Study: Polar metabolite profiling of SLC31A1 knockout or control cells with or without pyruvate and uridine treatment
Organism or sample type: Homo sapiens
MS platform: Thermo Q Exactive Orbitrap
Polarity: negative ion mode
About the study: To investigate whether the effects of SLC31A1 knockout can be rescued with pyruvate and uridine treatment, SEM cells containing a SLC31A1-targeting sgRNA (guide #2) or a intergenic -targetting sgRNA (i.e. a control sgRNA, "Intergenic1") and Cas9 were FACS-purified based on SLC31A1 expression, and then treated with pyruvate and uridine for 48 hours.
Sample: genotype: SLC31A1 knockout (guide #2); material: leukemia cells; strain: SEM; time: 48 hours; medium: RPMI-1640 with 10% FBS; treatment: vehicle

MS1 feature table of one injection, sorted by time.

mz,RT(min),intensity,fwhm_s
228.951,5.40,1.1e6,16
274.000,5.40,6.9e5,12
186.957,5.40,5.6e5,7
258.017,5.41,1.2e6,4
292.965,5.42,1.2e6,16
149.998,5.42,9.0e5,9
156.001,5.42,8.8e5,27
150.990,5.42,5.3e5,7
261.989,5.44,5.2e5,6
299.034,5.44,4.5e5,8
258.019,5.46,8.1e5,9
222.982,5.47,1.1e6,12
241.974,5.47,7.0e5,3
258.086,5.47,6.8e5,8
228.997,5.47,6.2e5,6
306.843,5.47,5.0e5,12
394.897,5.49,1.6e6,8
395.051,5.49,9.4e5,7
273.961,5.49,3.4e5,7
159.030,5.49,1.1e6,21
87.996,5.49,9.1e5,6
122.025,5.49,8.7e5,16
201.002,5.49,7.2e5,13
141.985,5.49,5.0e5,6
335.016,5.49,3.8e5,4
257.946,5.51,1.0e6,13
108.004,5.52,1.0e6,6
212.018,5.52,9.0e5,9
147.020,5.54,6.7e5,15
189.979,5.54,5.3e5,6
310.977,5.54,4.4e5,6
394.881,5.56,1.2e6,15
258.096,5.57,9.9e5,6
150.990,5.57,5.7e5,7
135.030,5.57,5.3e5,16
123.009,5.57,4.4e5,7
201.021,5.59,9.0e5,28
255.233,5.59,8.4e5,22
170.020,5.59,3.8e5,7
262.983,5.61,9.8e5,9
